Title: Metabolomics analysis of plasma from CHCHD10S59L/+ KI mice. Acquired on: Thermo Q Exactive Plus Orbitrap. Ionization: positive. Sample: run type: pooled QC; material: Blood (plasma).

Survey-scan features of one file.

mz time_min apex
90.056 8.86 4.1e7
162.076 8.88 4.1e6
116.071 8.92 4.3e8
204.098 8.92 3.9e6
70.066 8.93 8.3e7
610.373 8.96 8.9e6
106.050 9.01 2.0e7
261.145 9.01 8.7e6
280.140 9.01 6.4e6
262.129 9.01 6.1e6
60.045 9.01 4.1e6
594.378 9.02 1.2e7
344.219 9.03 4.4e6
595.382 9.04 3.9e6
157.098 9.06 5.9e6
144.982 9.07 5.9e6
216.073 9.11 3.7e6
132.066 9.12 3.0e7
190.083 9.13 9.7e6
216.098 9.13 4.0e6
276.120 9.16 5.2e6
290.161 9.19 6.0e6
295.130 9.19 4.1e6
118.087 9.22 7.1e7
130.087 9.22 1.7e7
596.357 9.22 9.6e6
72.082 9.22 8.4e6
568.341 9.23 5.3e6
144.102 9.25 5.9e6
175.072 9.30 6.4e6
148.061 9.31 6.3e7
130.050 9.31 1.6e7
84.045 9.31 8.3e6
102.056 9.31 6.1e6
544.341 9.31 1.3e7
526.379 9.33 4.3e6
168.066 9.34 4.3e6
524.372 9.34 7.9e7
98.985 9.38 3.8e6
76.040 9.39 4.0e6
522.357 9.40 4.9e7
90.056 9.41 2.5e7
552.404 9.43 7.3e6
146.118 9.45 9.7e7
206.127 9.47 1.0e7
58.066 9.47 4.0e6
85.029 9.48 1.3e7
145.050 9.48 7.3e6
204.123 9.48 1.5e9
116.071 9.49 4.7e6
407.240 9.50 1.1e7
144.102 9.50 5.3e6
58.066 9.50 3.7e6
204.093 9.51 9.8e6
520.341 9.52 4.7e7
203.114 9.52 4.1e6
176.129 9.52 3.9e6
308.092 9.53 5.4e6
430.127 9.54 1.1e7
550.388 9.54 7.5e6
538.388 9.54 6.9e6
146.081 9.54 5.4e6
568.341 9.56 4.5e7
496.341 9.56 1.5e8
133.061 9.57 8.9e6
184.073 9.57 6.4e6
146.081 9.57 5.4e6
627.411 9.58 7.9e6
134.081 9.61 4.5e6
231.062 9.62 4.2e6
675.411 9.62 6.1e6
655.442 9.63 3.5e7
263.147 9.63 1.8e7
133.074 9.63 6.9e6
544.341 9.63 5.1e7
132.077 9.64 6.0e8
90.056 9.64 1.3e7
524.372 9.64 2.9e8
656.446 9.64 1.3e7
154.059 9.64 3.7e6
114.067 9.65 8.0e6
562.329 9.66 5.2e6
546.356 9.66 1.5e7
104.108 9.68 6.5e6
653.427 9.69 6.7e6
110.009 9.70 5.0e6
128.020 9.70 4.6e6
151.036 9.70 2.1e7
104.071 9.71 2.9e7
522.357 9.73 2.0e8
560.313 9.73 5.5e6
141.066 9.74 4.7e6
510.357 9.76 1.4e7
542.324 9.76 8.7e6
558.297 9.79 7.6e6
169.059 9.80 4.3e6
520.341 9.80 3.1e8
171.077 9.81 3.7e6
522.346 9.82 1.6e7
84.045 9.82 2.8e7
315.116 9.82 4.6e6
147.077 9.83 2.8e8
130.050 9.83 1.7e8
519.326 9.83 8.1e6
101.072 9.83 6.8e6
215.052 9.84 3.9e6
143.082 9.85 3.9e6
184.074 9.85 5.3e6
104.107 9.85 4.8e6
518.323 9.86 2.0e7
534.297 9.86 1.6e7
496.341 9.86 8.9e8
507.325 9.87 9.3e6
104.108 9.87 4.6e6
754.993 9.88 3.8e6
160.097 9.92 3.9e6
494.326 9.94 4.6e7
497.160 9.94 5.1e6
132.077 9.94 7.2e6
204.124 9.94 4.8e6
262.166 9.97 1.2e7
482.326 9.97 6.8e6
130.087 10.05 7.0e6
146.081 10.06 5.2e6
58.066 10.06 3.8e6
164.117 10.09 1.1e7
468.310 10.09 4.6e6
163.110 10.10 6.7e6
162.113 10.10 1.7e9
323.218 10.10 9.7e6
102.092 10.10 6.6e6
58.066 10.11 8.8e6
118.100 10.13 7.0e6
118.073 10.13 6.6e6
279.192 10.13 5.8e7
104.108 10.14 4.5e6
319.224 10.14 6.9e6
257.148 10.15 4.1e7
140.068 10.15 1.7e7
156.042 10.15 1.1e7
297.179 10.15 5.0e6
158.118 10.16 1.3e8
58.066 10.16 9.9e6
273.122 10.16 5.0e6
275.197 10.16 9.6e6
482.362 10.16 4.1e6
255.134 10.17 4.3e6
235.166 10.17 7.0e7
118.087 10.18 1.5e9
138.055 10.18 1.0e8
119.084 10.18 5.7e6
130.087 10.20 6.4e6
348.071 10.21 8.4e6
536.336 10.24 8.2e6
248.150 10.26 1.7e7
176.128 10.29 4.1e6
534.320 10.31 2.0e7
141.066 10.32 5.1e6
189.124 10.33 4.3e6
144.102 10.35 7.6e8
287.197 10.35 4.4e6
144.120 10.38 4.4e6
166.084 10.39 8.6e6
132.077 10.39 5.3e6
104.108 10.39 5.2e6
204.124 10.39 5.2e6
140.069 10.39 4.2e6
198.088 10.40 4.3e6
550.315 10.41 3.7e7
551.319 10.42 1.1e7
110.009 10.43 3.8e6
132.102 10.44 7.9e6
175.108 10.51 2.2e7
161.092 10.51 1.4e7
550.315 10.56 8.2e6
173.092 10.68 6.4e7
145.097 10.68 1.6e7
179.005 10.71 1.1e7
138.055 10.71 1.3e7
166.087 10.71 4.9e6
553.334 10.76 6.9e6
176.103 10.77 4.9e7
198.085 10.77 1.0e7
143.082 10.77 6.3e6
113.072 10.77 4.1e6
159.077 10.78 4.5e7
552.331 10.78 2.3e7
214.059 10.78 6.5e6
229.155 11.00 6.6e6
276.102 11.01 1.0e7
141.959 11.02 8.1e6
116.071 11.04 4.4e6
239.064 11.04 1.9e7
255.038 11.04 1.1e7
162.113 11.04 8.6e6
132.077 11.04 7.4e6
147.077 11.04 3.9e6
312.028 11.05 4.4e6
189.087 11.05 1.3e8
171.077 11.05 1.3e7
